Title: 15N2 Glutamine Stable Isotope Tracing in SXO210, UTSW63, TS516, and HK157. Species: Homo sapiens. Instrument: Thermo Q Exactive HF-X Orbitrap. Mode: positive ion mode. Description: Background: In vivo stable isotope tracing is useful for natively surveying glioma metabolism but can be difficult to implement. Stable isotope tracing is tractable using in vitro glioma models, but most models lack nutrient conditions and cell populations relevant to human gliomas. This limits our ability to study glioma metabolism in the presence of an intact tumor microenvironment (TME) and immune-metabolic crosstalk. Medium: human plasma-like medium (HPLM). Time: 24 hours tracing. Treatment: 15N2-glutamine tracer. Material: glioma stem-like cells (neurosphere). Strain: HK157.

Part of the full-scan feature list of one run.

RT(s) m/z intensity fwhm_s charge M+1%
195 791.559 2.1e4 23 - -
197 251.184 2.1e4 9 - -
198 166.107 4.1e4 91 - -
198 257.999 3.7e4 72 - -
198 206.066 2.7e4 53 - -
198 212.152 2.7e4 11 - -
198 162.075 2.4e4 34 - -
198 663.451 2.1e4 33 - -
199 232.059 4.5e4 71 - -
199 252.048 3.2e4 25 - -
199 207.158 2.9e4 40 - -
199 113.059 2.3e4 85 - -
199 351.098 2.2e4 11 - -
200 319.135 1.5e5 41 - -
200 136.112 3.3e4 95 - -
201 255.206 2.3e4 12 - -
201 245.193 2.1e4 12 - -
202 171.112 3.6e5 35 - -
202 76.039 5.2e4 13 - -
202 224.842 4.6e4 11 - -
202 149.059 2.5e4 14 - -
202 226.903 2.3e4 41 - -
204 122.096 1.9e5 103 - -
204 225.051 1.7e5 147 - -
204 74.097 8.3e4 28 - -
204 297.153 7.8e4 37 - -
204 310.200 4.8e4 109 - -
204 144.065 3.6e4 13 - -
204 246.242 2.7e4 9 - -
204 172.975 2.5e4 110 - -
204 341.304 2.3e4 6 - -
204 214.098 2.3e4 8 - -
205 231.069 4.2e4 14 - -
205 335.109 4.1e4 16 - -
205 746.565 2.9e4 16 - -
205 769.554 2.2e4 32 - -
206 88.050 3.3e5 115 - -
206 170.128 3.2e5 16 - -
206 212.101 3.3e4 55 - -
206 193.133 2.9e4 78 - -
206 231.127 2.8e4 38 - -
206 419.769 2.8e4 15 - -
206 121.101 2.8e4 14 - -
206 212.152 2.6e4 35 - -
206 245.137 2.3e4 13 - -
206 167.154 2.3e4 46 - -
206 123.080 2.1e4 8 - -
207 76.058 5.2e4 22 - -
207 114.893 3.8e4 34 - -
207 128.107 3.5e4 39 - -
207 237.195 2.7e4 7 - -
208 246.962 3.4e4 48 - -
208 212.037 2.2e4 29 - -
208 123.091 2.2e4 31 - -
208 83.074 2.1e4 73 - -
209 146.081 7.7e4 18 - -
209 354.283 3.9e4 86 - -
209 302.304 2.5e4 18 - -
211 164.091 1.6e5 21 - -
212 214.035 4.4e4 69 - -
212 75.067 3.9e4 32 - -
212 231.055 3.2e4 40 - -
212 118.068 2.4e4 47 - -
214 74.096 3.2e5 191 - -
214 289.946 3.3e4 30 - -
215 605.547 2.3e4 22 - -
217 247.033 2.4e4 50 - -
217 208.020 2.4e4 13 - -
218 252.108 8.5e4 27 - -
218 213.940 4.8e4 88 - -
218 262.936 2.8e4 28 - -
218 365.206 2.5e4 66 - -
219 197.967 8.2e4 47 - -
219 215.124 2.9e4 27 - -
219 240.881 2.5e4 95 - -
220 98.918 6.9e4 130 - -
220 212.100 3.0e4 13 - -
220 332.342 2.5e4 16 - -
221 257.098 9.0e4 12 - -
221 217.106 7.4e4 8 - -
221 114.892 7.3e4 39 - -
221 273.072 4.5e4 9 - -
221 145.097 3.1e4 15 - -
221 230.988 2.8e4 33 - -
221 384.234 2.7e4 15 - -
221 173.080 2.6e4 11 - -
221 431.127 2.4e4 16 - -
222 224.841 4.1e4 15 - -
224 190.125 2.2e4 22 - -
225 139.914 1.8e5 110 - -
225 284.988 3.6e4 27 - -
225 252.048 3.3e4 13 - -
226 153.063 3.5e5 36 - -
228 200.236 3.3e4 53 - -
229 302.195 3.1e4 15 - -
229 319.174 2.9e4 19 - -
231 245.112 8.7e4 18 - -
231 192.138 2.6e4 53 - -
231 275.276 2.2e4 15 - -
232 137.045 3.1e4 35 - -
